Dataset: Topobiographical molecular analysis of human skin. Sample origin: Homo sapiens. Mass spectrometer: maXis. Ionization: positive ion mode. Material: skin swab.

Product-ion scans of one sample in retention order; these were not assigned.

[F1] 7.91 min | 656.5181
654.434:9, 653.435:9, 642.516:9, 641.502:15, 640.507:58, 639.502:100, 595.472:7, 463.393:7, 419.370:5, 416.256:5, 415.252:19, 397.234:4, 371.225:7, 358.340:5, 357.338:16, 353.214:7, 346.349:4, 339.113:5, 313.307:13, 309.189:8, 265.160:7, 222.136:5, 221.137:10, 219.124:4, 177.112:10, 175.093:4, 133.085:18, 131.065:7, 111.117:5

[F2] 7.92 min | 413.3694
411.359:94, 411.313:8, 397.424:9, 397.381:7, 396.423:8, 396.369:26, 395.366:100, 395.312:6, 297.256:7, 273.223:9, 261.256:8, 259.199:7, 255.209:10, 247.236:8, 233.225:7, 219.173:14, 215.180:13, 213.161:8, 203.182:9, 201.161:14, 189.161:8, 188.156:6, 177.129:9, 173.132:8, 171.114:7, 161.131:7, 159.115:19, 157.101:12, 156.093:7, 149.131:9, 145.101:8, 131.085:17, 119.086:10, 117.067:12, 105.070:14, 91.053:9

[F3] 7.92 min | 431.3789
431.383:22, 429.365:10, 428.383:7, 415.387:10, 414.380:29, 413.377:100, 412.361:10, 411.360:8, 396.368:11, 395.367:38, 367.360:6, 298.155:7, 287.280:6, 284.242:6, 273.220:13, 260.008:6, 233.115:11, 221.130:7, 217.157:7, 215.173:7, 213.160:7, 201.163:10, 189.160:7, 185.132:6, 175.112:6, 174.132:11, 172.124:6, 167.108:8, 135.118:6, 129.068:7, 126.134:8, 121.099:10, 119.085:9, 111.118:6, 105.070:6, 99.022:6

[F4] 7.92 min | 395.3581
393.299:34, 379.337:28, 311.286:40, 297.252:59, 283.238:33, 254.203:30, 241.204:26, 229.192:27, 227.176:43, 214.170:28, 213.165:33, 199.144:35, 195.120:47, 193.191:28, 177.109:31, 169.098:27, 159.994:26, 159.114:62, 158.109:27, 149.133:52, 147.116:31, 146.103:44, 145.102:34, 143.083:27, 137.131:25, 133.100:44, 129.069:31, 123.114:27, 119.084:100, 117.067:45, 112.124:26, 109.100:43, 109.063:26, 105.071:57, 104.875:32, 93.072:26

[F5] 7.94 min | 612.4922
597.482:9, 596.481:33, 595.476:100, 371.227:18, 357.338:8, 313.309:13, 265.164:6, 221.137:7, 177.113:9, 133.086:14

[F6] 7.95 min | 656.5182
654.473:9, 641.508:10, 640.507:30, 639.502:100, 595.472:6, 507.430:4, 416.250:4, 415.254:14, 397.240:4, 369.224:4, 357.337:13, 315.316:4, 313.309:13, 309.197:4, 284.173:5, 265.163:5, 221.136:11, 183.207:4, 177.112:18, 133.085:20, 117.091:5

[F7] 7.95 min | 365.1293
329.209:27, 325.291:25, 299.274:45, 274.262:25, 273.257:30, 262.259:41, 261.260:38, 255.208:87, 247.242:71, 243.098:33, 241.195:62, 233.225:29, 227.177:59, 219.208:31, 213.162:58, 205.195:42, 187.145:26, 173.130:25, 163.149:45, 161.130:60, 159.117:99, 157.102:53, 149.130:37, 149.023:39, 147.115:73, 145.100:100, 133.101:39, 131.086:47, 129.070:42, 125.135:50, 121.107:24, 119.086:45, 117.067:35, 116.063:47, 111.117:28, 91.054:31

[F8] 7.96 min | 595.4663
595.475:100, 592.484:10, 563.399:8, 558.313:9, 551.452:12, 508.429:9, 507.423:14, 460.325:10, 419.372:9, 398.302:9, 372.234:26, 371.227:68, 357.334:17, 353.218:12, 327.202:13, 314.314:14, 313.307:38, 310.195:8, 309.191:14, 269.277:12, 265.162:19, 243.172:9, 239.156:8, 225.256:11, 221.137:34, 209.051:8, 179.091:9, 177.112:73, 175.094:16, 173.095:8, 147.119:8, 141.160:14, 135.050:8, 133.085:63, 117.089:8, 113.133:10

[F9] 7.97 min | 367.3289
365.135:100, 287.271:4, 273.254:4, 261.257:6, 255.209:6, 247.241:4, 241.195:8, 227.175:4, 219.208:4, 213.163:6, 207.209:5, 199.144:7, 193.193:4, 187.146:6, 173.131:14, 159.117:19, 157.101:4, 147.116:14, 146.103:6, 145.101:22, 135.117:5, 133.100:7, 131.085:4, 129.068:6, 125.134:4, 119.085:5, 117.069:9, 111.115:4, 105.070:11, 91.055:6

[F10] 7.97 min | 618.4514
616.570:30, 616.437:40, 616.408:28, 616.084:32, 615.509:100, 614.496:34, 610.348:29, 601.368:29, 598.485:57, 597.461:27, 584.449:27, 583.455:38, 412.363:27, 355.784:28, 349.174:28, 343.247:30, 338.307:30, 338.103:35, 319.192:30, 317.211:27, 313.282:60, 306.189:30, 305.195:29, 295.223:45, 277.180:29, 262.147:30, 259.111:27, 253.196:28, 240.900:27, 227.088:27, 221.133:27, 189.112:29, 158.074:26, 151.110:29, 142.939:29, 133.086:26

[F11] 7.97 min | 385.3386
383.331:9, 369.333:12, 368.337:21, 367.334:100, 333.320:8, 325.286:10, 315.301:8, 287.129:9, 271.235:8, 255.208:13, 247.236:13, 234.224:11, 227.179:11, 217.159:11, 207.209:10, 199.146:12, 191.146:12, 185.131:12, 177.125:18, 173.129:14, 165.168:8, 163.115:13, 161.134:19, 160.115:8, 157.096:19, 151.113:8, 145.098:8, 143.086:11, 135.114:11, 133.104:8, 131.085:14, 117.067:11, 109.099:18, 106.094:8, 105.070:13, 97.100:8

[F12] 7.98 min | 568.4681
553.456:4, 552.454:29, 551.451:100, 357.335:6, 327.201:16, 313.309:9, 177.111:10, 133.085:11

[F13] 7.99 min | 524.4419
509.431:7, 508.427:28, 507.424:100, 357.336:5, 313.311:8, 284.177:4, 283.174:17, 177.112:8, 133.086:10

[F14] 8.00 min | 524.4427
509.431:5, 508.428:25, 507.425:100, 313.309:7, 283.175:14, 177.112:9, 133.086:11

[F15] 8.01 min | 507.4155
463.397:13, 428.339:33, 427.339:100, 419.371:10, 405.362:15, 399.299:6, 357.339:16, 340.208:8, 329.098:7, 313.307:38, 284.174:13, 283.174:68, 282.165:6, 269.282:25, 247.163:6, 239.149:15, 235.235:7, 226.260:6, 225.261:9, 221.143:18, 217.100:11, 195.119:11, 177.111:50, 170.193:6, 155.175:6, 134.085:6, 133.086:70, 131.067:7, 129.069:7, 128.152:7, 127.146:11, 121.110:6, 117.087:6, 111.119:7, 105.074:7, 91.067:6

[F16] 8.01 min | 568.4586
566.428:7, 553.456:10, 552.455:33, 551.450:100, 427.338:5, 328.203:5, 327.202:23, 314.313:5, 313.309:8, 313.198:5, 293.204:5, 277.171:5, 275.208:4, 259.172:5, 252.169:5, 225.255:6, 221.137:6, 213.173:4, 209.005:4, 189.088:5, 177.108:11, 149.135:4, 133.085:12, 109.065:6

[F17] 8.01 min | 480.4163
465.405:4, 464.403:26, 463.399:100, 313.308:5, 239.149:29, 177.110:5, 133.086:11

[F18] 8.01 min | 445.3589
443.359:17, 443.324:17, 442.361:16, 429.373:26, 428.359:24, 427.354:53, 425.335:14, 413.340:100, 411.360:13, 409.339:20, 399.359:17, 385.348:24, 381.350:28, 331.175:13, 315.284:13, 289.211:13, 288.201:14, 287.197:43, 277.187:13, 275.277:41, 237.220:13, 229.148:13, 227.145:27, 221.154:12, 211.155:22, 199.145:13, 172.118:12, 171.118:16, 145.100:18, 141.167:15, 125.059:15, 119.084:23, 111.116:12, 109.100:16, 108.092:12, 95.086:13

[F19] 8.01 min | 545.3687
533.702:81, 530.427:71, 525.343:61, 510.386:65, 509.389:100, 498.491:68, 490.268:61, 464.279:97, 425.376:68, 407.284:71, 394.712:68, 393.350:71, 365.130:68, 317.229:77, 311.188:68, 273.160:74, 271.151:84, 270.144:61, 262.273:71, 253.141:74, 248.044:65, 239.234:61, 233.196:61, 233.078:94, 207.135:77, 194.132:65, 179.118:61, 177.125:71, 171.108:81, 151.106:61, 141.119:94, 136.083:65, 131.087:61, 107.080:58, 105.070:65, 100.992:71

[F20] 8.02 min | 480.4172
480.424:6, 464.402:26, 463.399:100, 313.310:4, 239.148:20, 177.112:4, 133.086:11

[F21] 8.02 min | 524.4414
509.432:4, 508.428:26, 507.424:100, 357.337:4, 313.308:8, 283.175:16, 221.137:4, 177.111:5, 133.085:13

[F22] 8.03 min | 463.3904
463.397:100, 427.354:5, 419.374:14, 397.334:4, 375.342:5, 357.336:17, 314.310:6, 313.307:17, 240.153:21, 239.148:73, 225.257:6, 221.129:8, 207.138:4, 195.125:6, 183.214:5, 178.093:10, 177.110:37, 177.090:21, 169.193:5, 168.189:4, 162.134:5, 161.113:5, 155.088:5, 153.163:4, 151.099:7, 143.108:5, 141.162:8, 135.101:8, 134.090:9, 133.085:58, 126.134:5, 123.115:4, 118.094:5, 117.088:5, 111.115:6, 105.031:6

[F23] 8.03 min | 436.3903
421.375:6, 420.375:23, 419.372:100, 313.310:6, 195.122:36, 177.109:5, 133.085:12

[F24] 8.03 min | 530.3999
528.427:100, 527.374:42, 496.415:27, 493.391:30, 462.828:35, 419.353:29, 389.292:27, 338.278:32, 336.354:29, 313.277:28, 301.259:27, 285.252:29, 275.198:29, 245.224:33, 245.135:43, 239.132:58, 237.147:27, 227.122:61, 225.103:32, 215.023:32, 203.001:27, 201.158:29, 197.114:33, 191.075:28, 177.160:34, 177.109:27, 171.121:37, 167.098:27, 155.140:27, 153.089:30, 147.119:37, 133.102:46, 132.056:29, 121.099:38, 96.088:27, 95.050:27

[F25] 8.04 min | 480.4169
465.402:6, 464.402:25, 463.398:100, 313.309:7, 240.150:5, 239.148:27, 177.111:6, 177.089:8, 133.086:17

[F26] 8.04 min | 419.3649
405.357:4, 375.343:5, 313.310:13, 226.262:5, 225.262:6, 196.123:6, 195.122:100, 177.111:26, 171.141:5, 155.181:5, 151.095:14, 135.078:5, 133.085:39, 125.135:5, 114.133:4, 111.116:4

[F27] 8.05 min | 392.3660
377.349:4, 376.349:19, 375.346:93, 313.306:5, 225.255:8, 155.180:5, 152.097:7, 151.096:100, 134.089:5, 133.086:28

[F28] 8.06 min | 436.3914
421.379:7, 420.376:24, 419.372:100, 313.308:4, 195.122:34, 177.110:9, 133.086:16

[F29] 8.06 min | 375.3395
373.198:6, 373.128:5, 356.204:5, 337.100:6, 261.134:6, 255.784:6, 250.228:5, 225.255:13, 177.088:6, 169.191:12, 163.074:6, 161.123:6, 155.174:5, 152.098:11, 151.096:100, 142.160:5, 141.164:14, 139.995:7, 139.149:12, 139.053:5, 134.093:7, 133.085:45, 127.147:7, 114.133:6, 113.136:7

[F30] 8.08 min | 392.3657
390.316:5, 377.343:9, 376.347:18, 375.345:66, 373.340:5, 354.301:5, 353.296:19, 314.322:6, 313.305:10, 279.213:5, 269.228:5, 248.943:5, 238.981:6, 236.998:7, 229.151:5, 225.259:5, 201.171:6, 195.122:5, 187.149:5, 173.132:5, 169.193:4, 161.131:6, 159.117:4, 152.098:10, 151.095:100, 149.021:5, 147.116:5, 145.098:8, 141.162:5, 133.085:24, 131.084:8, 128.832:6, 125.131:5, 123.113:9, 119.088:5, 89.059:5

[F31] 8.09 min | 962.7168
961.168:43, 960.678:56, 958.661:44, 946.741:56, 945.702:41, 859.617:41, 712.791:39, 662.499:39, 585.353:41, 574.270:41, 538.373:74, 533.403:69, 521.401:41, 507.370:65, 447.326:41, 396.368:41, 393.220:57, 379.232:57, 365.124:39, 343.236:43, 313.222:44, 294.230:41, 291.226:39, 249.203:70, 233.169:43, 232.210:41, 231.192:100, 219.047:41, 203.146:39, 174.154:63, 173.156:59, 132.093:52, 119.090:41, 117.090:39, 115.110:50, 97.068:52

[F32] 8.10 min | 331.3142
329.184:4, 311.272:5, 293.221:4, 291.206:5, 290.694:5, 287.691:4, 225.258:5, 202.172:5, 192.178:5, 177.104:5, 151.096:10, 150.063:13, 149.059:100, 134.068:5, 128.064:5, 119.083:5, 108.071:4, 107.085:5, 107.069:15, 106.037:7, 105.032:26, 96.047:4

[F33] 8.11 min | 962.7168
960.170:36, 959.739:35, 959.539:35, 958.706:48, 955.543:36, 947.685:39, 945.704:100, 666.405:41, 613.348:41, 573.308:38, 561.342:41, 550.369:41, 537.388:38, 531.374:45, 515.333:35, 508.366:41, 505.348:50, 483.394:35, 459.326:39, 447.334:61, 359.235:33, 347.277:68, 321.100:35, 309.273:36, 289.191:35, 277.190:33, 233.171:67, 231.193:45, 224.046:36, 207.181:35, 185.128:33, 175.131:36, 173.153:62, 141.067:47, 117.094:38, 115.110:35

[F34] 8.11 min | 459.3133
457.387:47, 457.313:45, 457.278:41, 445.122:43, 429.282:49, 427.354:47, 425.341:58, 424.356:68, 423.348:58, 419.353:38, 417.332:45, 415.355:41, 409.341:40, 397.743:41, 391.347:40, 278.148:40, 271.238:41, 263.049:40, 251.263:41, 251.156:38, 243.211:43, 233.156:41, 217.189:47, 205.191:40, 203.129:49, 198.132:41, 193.158:49, 193.119:38, 171.100:40, 161.095:45, 153.092:100, 145.098:38, 131.083:40, 125.102:43, 111.112:47, 109.062:66

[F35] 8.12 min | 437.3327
437.339:100, 419.362:3, 389.282:2, 381.342:2, 264.181:2, 261.158:2, 239.178:4, 231.136:3, 223.144:2, 213.126:3, 199.147:3, 199.114:3, 195.116:4, 191.182:2, 187.147:2, 185.133:4, 173.131:5, 171.116:2, 170.113:2, 169.100:2, 160.127:2, 157.101:3, 149.094:3, 147.117:2, 145.100:8, 133.103:3, 133.061:2, 129.074:2, 123.115:3, 121.099:3, 119.085:2, 115.054:2, 109.103:2, 107.082:4, 101.060:2, 89.953:2

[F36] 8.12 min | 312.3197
310.309:18, 310.130:22, 294.205:20, 278.695:28, 277.180:19, 271.150:20, 270.276:18, 268.254:17, 265.888:20, 260.162:30, 257.188:17, 236.135:24, 189.170:19, 177.160:19, 155.103:18, 149.059:100, 141.983:15, 139.990:19, 135.112:17, 126.970:18, 119.996:18, 109.100:20, 105.032:19

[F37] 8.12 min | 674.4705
674.480:20, 658.455:5, 657.456:8, 655.433:7, 642.431:8, 640.453:28, 639.446:83, 484.366:9, 483.365:57, 470.352:16, 469.349:25, 403.222:8, 402.219:26, 401.215:81, 399.197:8, 384.209:19, 383.205:100, 365.134:11, 313.272:6, 245.131:5, 228.129:6, 227.126:46, 214.113:7, 213.111:36, 183.114:5, 177.088:5, 171.104:8, 157.128:5, 157.086:9, 135.079:6, 125.098:8, 123.043:5, 111.082:5, 111.061:5, 110.104:5, 95.087:7

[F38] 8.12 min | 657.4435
655.453:8, 654.440:6, 641.444:7, 640.441:37, 639.444:80, 623.501:7, 601.490:9, 484.368:13, 483.366:53, 470.354:15, 469.352:44, 468.386:7, 437.346:9, 409.349:8, 404.218:7, 402.217:43, 401.217:96, 384.209:32, 383.205:100, 369.218:7, 314.272:9, 313.274:10, 309.281:8, 239.243:7, 229.139:8, 228.129:14, 227.126:88, 214.117:12, 213.110:72, 159.095:8, 139.075:9, 127.103:8, 125.097:10, 117.067:12, 107.087:6, 93.071:7

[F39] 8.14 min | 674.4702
671.512:9, 671.463:17, 671.382:18, 658.461:13, 657.457:13, 641.451:11, 640.448:21, 639.443:100, 617.442:9, 488.355:10, 484.365:12, 483.370:31, 471.350:17, 470.356:18, 469.355:29, 441.371:9, 433.351:9, 411.351:10, 402.222:14, 401.216:81, 384.207:12, 383.208:60, 365.136:29, 337.102:21, 329.213:10, 313.278:12, 261.115:9, 233.076:10, 227.126:34, 214.115:9, 213.111:46, 187.143:9, 169.124:9, 163.076:11, 157.105:10, 125.092:13

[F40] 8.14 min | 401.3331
399.311:22, 384.329:21, 383.329:73, 365.322:27, 358.008:17, 355.340:17, 292.264:30, 291.264:100, 253.191:25, 229.157:18, 227.136:15, 221.213:17, 205.017:17, 201.167:15, 189.170:17, 187.106:15, 185.135:15, 169.103:19, 160.090:18, 159.118:26, 157.096:26, 156.090:15, 149.130:22, 147.117:15, 146.111:15, 137.119:16, 135.113:17, 134.072:15, 133.098:32, 131.081:26, 121.103:18, 119.091:16, 118.074:15, 115.053:15, 107.044:17, 97.092:15
